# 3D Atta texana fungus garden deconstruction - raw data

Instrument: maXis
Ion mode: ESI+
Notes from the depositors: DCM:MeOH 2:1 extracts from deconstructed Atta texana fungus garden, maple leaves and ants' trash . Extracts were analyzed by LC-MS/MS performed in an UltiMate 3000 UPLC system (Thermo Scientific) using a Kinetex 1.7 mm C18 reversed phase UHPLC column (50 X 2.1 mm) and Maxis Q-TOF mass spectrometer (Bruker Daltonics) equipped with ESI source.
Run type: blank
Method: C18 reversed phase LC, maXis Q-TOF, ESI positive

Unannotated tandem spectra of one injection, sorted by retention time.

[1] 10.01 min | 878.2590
mass_to_charge = [149.044, 167.055, 239.092, 299.064, 460.956, 475.004, 478.958, 549.018, 550.021, 637.091]
y = [22, 100, 99, 29, 23, 31, 32, 39, 23, 35]

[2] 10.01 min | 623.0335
mass_to_charge = [351.964, 373.962, 415.971, 455.990, 475.989, 477.987, 478.983, 540.007, 558.018, 623.032]
y = [15, 13, 17, 23, 17, 24, 11, 93, 21, 100]

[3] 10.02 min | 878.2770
mass_to_charge = [167.056, 225.043, 239.095, 240.095, 299.060, 359.028, 415.034, 475.003, 478.965, 549.022]
y = [72, 24, 100, 33, 40, 38, 24, 27, 30, 46]

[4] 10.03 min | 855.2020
mass_to_charge = [167.056, 239.092, 240.089, 390.898, 415.041, 456.979, 479.960, 639.097, 640.084, 855.203]
y = [30, 16, 9, 6, 6, 6, 8, 9, 7, 100]

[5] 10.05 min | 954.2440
mass_to_charge = [149.045, 167.055, 239.095, 299.059, 594.935, 608.994, 609.995, 683.012, 684.011, 772.073]
y = [29, 100, 37, 21, 27, 22, 28, 32, 19, 20]

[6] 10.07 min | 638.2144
mass_to_charge = [167.052, 239.095, 285.011, 286.014, 299.061, 303.020, 310.308, 355.070, 356.074, 638.214]
y = [22, 63, 58, 24, 54, 27, 69, 100, 28, 30]

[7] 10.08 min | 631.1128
mass_to_charge = [184.883, 245.227, 279.088, 314.090, 336.991, 404.110, 516.907, 631.111]
y = [6, 7, 4, 5, 5, 6, 6, 100]

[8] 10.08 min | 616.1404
mass_to_charge = [167.056, 239.095, 240.096, 241.093, 287.008, 301.060, 356.070, 357.068, 358.068, 616.140]
y = [40, 46, 37, 50, 43, 55, 46, 86, 72, 100]

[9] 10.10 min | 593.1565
mass_to_charge = [167.055, 239.096, 240.095, 285.009, 286.012, 299.063, 303.021, 355.071, 356.069, 418.993]
y = [40, 71, 22, 100, 24, 78, 33, 85, 31, 23]

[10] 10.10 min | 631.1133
mass_to_charge = [183.131, 207.104, 359.184, 631.115]
y = [4, 5, 4, 100]

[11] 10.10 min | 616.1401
mass_to_charge = [167.055, 239.094, 240.096, 241.092, 287.007, 301.060, 356.070, 357.067, 358.067, 616.139]
y = [41, 55, 43, 47, 56, 49, 42, 100, 69, 96]

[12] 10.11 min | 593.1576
mass_to_charge = [167.055, 239.096, 285.010, 286.010, 299.061, 303.022, 310.310, 355.069, 356.071, 418.996]
y = [44, 71, 100, 19, 62, 22, 17, 69, 18, 26]

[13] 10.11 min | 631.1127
mass_to_charge = [176.059, 198.124, 281.056, 355.061, 565.374, 631.111]
y = [4, 4, 5, 4, 4, 100]

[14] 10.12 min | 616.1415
mass_to_charge = [239.095, 240.095, 241.094, 287.008, 301.060, 356.071, 357.068, 358.069, 359.068, 616.143]
y = [55, 52, 56, 58, 60, 55, 100, 78, 49, 87]

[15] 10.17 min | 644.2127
mass_to_charge = [169.055, 223.055, 224.065, 237.079, 238.082, 239.075, 240.074, 287.005, 346.964, 507.288]
y = [9, 4, 5, 100, 42, 40, 8, 6, 5, 4]

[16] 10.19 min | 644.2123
mass_to_charge = [183.068, 225.039, 237.079, 238.081, 239.075, 240.076, 263.127, 279.978, 312.106, 587.575]
y = [6, 10, 100, 25, 32, 8, 6, 7, 7, 6]

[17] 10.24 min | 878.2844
mass_to_charge = [109.064, 164.080, 225.049, 237.080, 238.087, 239.081, 239.097, 240.091, 335.229, 476.032]
y = [7, 8, 14, 100, 14, 7, 9, 7, 7, 7]

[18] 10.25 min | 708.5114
mass_to_charge = [439.205, 495.266, 496.270, 551.326, 552.331, 607.388, 608.393, 609.398, 663.453, 664.453]
y = [16, 96, 33, 100, 30, 77, 32, 7, 41, 22]

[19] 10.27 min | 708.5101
mass_to_charge = [439.202, 495.264, 496.267, 551.326, 552.330, 607.390, 608.392, 609.396, 663.452, 664.455]
y = [20, 100, 31, 95, 33, 77, 31, 7, 47, 22]

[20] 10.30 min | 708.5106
mass_to_charge = [439.201, 495.266, 496.268, 551.329, 552.332, 607.392, 608.394, 609.392, 663.455, 664.463]
y = [20, 100, 30, 82, 39, 62, 26, 5, 31, 13]

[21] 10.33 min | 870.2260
mass_to_charge = [237.079, 238.079, 239.080, 299.061, 301.060, 355.071, 356.069, 357.069, 360.028, 870.222]
y = [100, 48, 45, 42, 39, 86, 60, 71, 38, 82]

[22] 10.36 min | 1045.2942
mass_to_charge = [167.056, 221.087, 225.042, 239.094, 299.058, 534.969, 549.019, 594.941, 668.957, 683.006]
y = [92, 36, 35, 100, 49, 28, 24, 24, 40, 41]

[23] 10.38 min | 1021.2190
mass_to_charge = [167.055, 225.041, 239.094, 240.095, 299.065, 301.070, 359.068, 684.012, 685.013, 1021.216]
y = [18, 20, 41, 23, 38, 14, 16, 15, 16, 100]

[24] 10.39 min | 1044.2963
mass_to_charge = [149.045, 167.055, 221.086, 225.045, 239.096, 299.061, 355.069, 668.949, 683.005, 684.010]
y = [22, 70, 23, 27, 100, 45, 21, 27, 38, 23]

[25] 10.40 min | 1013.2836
mass_to_charge = [237.079, 239.095, 299.062, 355.071, 356.072, 357.068, 359.027, 371.096, 373.084, 429.086]
y = [85, 29, 34, 100, 25, 22, 40, 29, 22, 28]

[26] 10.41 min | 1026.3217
mass_to_charge = [299.062, 355.070, 359.027, 467.104, 507.091, 541.121, 542.122, 543.118, 544.120, 615.135]
y = [19, 28, 18, 28, 23, 100, 42, 28, 14, 28]

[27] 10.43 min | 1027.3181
mass_to_charge = [355.069, 356.069, 371.101, 429.091, 467.105, 507.091, 541.122, 542.120, 543.119, 615.141]
y = [41, 24, 25, 23, 30, 32, 100, 72, 39, 43]

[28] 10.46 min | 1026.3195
mass_to_charge = [355.068, 359.027, 371.101, 467.103, 507.096, 541.121, 542.121, 543.120, 615.142, 616.141]
y = [17, 16, 14, 25, 18, 100, 52, 31, 16, 18]

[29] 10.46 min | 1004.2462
mass_to_charge = [299.062, 355.069, 356.070, 357.068, 359.028, 360.030, 361.026, 371.103, 373.099, 1004.249]
y = [50, 87, 62, 59, 37, 28, 37, 46, 31, 100]

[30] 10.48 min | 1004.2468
mass_to_charge = [299.061, 300.063, 355.071, 356.070, 357.068, 359.028, 361.029, 371.102, 372.101, 1004.243]
y = [70, 42, 100, 87, 100, 52, 40, 45, 45, 95]
